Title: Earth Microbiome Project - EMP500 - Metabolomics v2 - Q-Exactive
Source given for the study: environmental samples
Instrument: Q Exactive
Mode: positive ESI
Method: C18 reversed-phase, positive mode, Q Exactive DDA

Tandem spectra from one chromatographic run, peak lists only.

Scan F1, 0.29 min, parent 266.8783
# Peak m/z	Relative intensity
80.9480	36
82.9450	21
103.9542	5
164.9302	100
208.8910	2
266.8788	18

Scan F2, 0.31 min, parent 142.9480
# Peak m/z	Relative intensity
72.0811	3
82.9450	13
97.0762	3
97.0842	3
124.9375	100
142.9480	59

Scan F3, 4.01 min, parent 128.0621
# Peak m/z	Relative intensity
55.0546	6
82.0653	28
86.9560	5
128.0620	100

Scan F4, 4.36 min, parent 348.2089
# Peak m/z	Relative intensity
55.9948	4
68.8855	5
146.0965	6
318.2000	6
348.2091	100

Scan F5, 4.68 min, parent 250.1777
# Peak m/z	Relative intensity
86.0963	4
201.9469	3
248.1420	5
250.1781	100

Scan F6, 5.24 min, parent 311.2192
# Peak m/z	Relative intensity
51.8986	1
57.0703	2
195.7875	2
197.1447	2
209.1168	11
237.1129	12
255.1217	3
311.2189	100

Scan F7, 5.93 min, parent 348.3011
# Peak m/z	Relative intensity
95.0604	100
112.0869	64
149.1445	2
199.7744	3
348.2971	60

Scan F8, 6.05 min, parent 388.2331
# Peak m/z	Relative intensity
65.9184	4
81.9855	5
92.0306	5
171.0137	45
219.0880	8
221.1031	9
237.0972	38
281.2683	5
285.1698	14
303.1803	100
388.2325	22

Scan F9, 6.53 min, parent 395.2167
# Peak m/z	Relative intensity
98.9839	3
161.0123	3
367.2206	22
377.2060	21
395.2168	100

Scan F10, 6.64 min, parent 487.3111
# Peak m/z	Relative intensity
55.0548	15
67.0546	5
69.0702	10
81.0698	13
83.0856	13
90.9039	5
95.0854	8
97.1014	6
104.9681	19
122.9784	12
135.8449	5
397.3537	6
469.3022	15
487.3114	100

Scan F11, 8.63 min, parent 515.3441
# Peak m/z	Relative intensity
55.0548	7
69.0701	12
81.0698	5
83.0855	15
97.1013	6
104.9680	16
122.9786	11
497.3337	17
515.3431	100

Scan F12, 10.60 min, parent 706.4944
# Peak m/z	Relative intensity
57.0704	21
65.9362	5
76.9873	4
147.1182	5
175.9411	5
193.9186	5
193.9747	5
219.2494	5
245.7855	6
268.2715	5
317.2565	5
327.0786	19
383.1405	35
439.2019	52
495.2665	100
495.3331	4
551.3287	44
607.3909	33
632.6855	6
663.4545	15

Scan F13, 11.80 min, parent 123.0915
# Peak m/z	Relative intensity
59.9836	1
66.9737	1
72.9374	2
82.0653	2
90.9477	2
103.9053	1
112.0572	1
113.9640	1
123.0915	100

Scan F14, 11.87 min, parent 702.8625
# Peak m/z	Relative intensity
56.9816	2
90.9766	48
158.9640	56
203.1919	2
226.9515	100
294.9388	5
348.6567	2
362.9263	9
365.1569	2
427.3263	2

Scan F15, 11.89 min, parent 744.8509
# Peak m/z	Relative intensity
64.9777	49
90.9766	4
184.0725	7
200.9520	100
226.9511	8
336.9276	28
433.2238	4

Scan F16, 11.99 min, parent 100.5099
# Peak m/z	Relative intensity
57.9353	16
58.9332	2
58.9432	5
58.9610	5
59.0608	7
59.9307	100
72.9374	35
75.9456	6
89.0020	48
90.9477	25
93.9559	7
98.0072	24

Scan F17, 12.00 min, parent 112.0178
# Peak m/z	Relative intensity
70.9421	100
88.0043	4
88.9524	72
89.0019	56
98.0072	24
106.9629	19

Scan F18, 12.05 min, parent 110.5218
# Peak m/z	Relative intensity
72.9374	4
77.9989	21
87.0041	100
88.0042	20
90.9477	5
96.0093	5
97.0095	7
108.9583	3

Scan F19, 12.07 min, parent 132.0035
# Peak m/z	Relative intensity
62.9294	15
72.9374	100
73.0287	3
88.0043	27
89.0020	11
90.9032	20
90.9477	68
97.0094	13
98.0072	5
99.0032	15
108.9137	3
108.9582	20
113.9636	64
115.9639	4
121.9660	12
122.0191	31

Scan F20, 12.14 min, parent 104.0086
# Peak m/z	Relative intensity
58.0656	4
60.9869	5
62.9295	21
78.9972	14
97.0076	100
99.0032	8
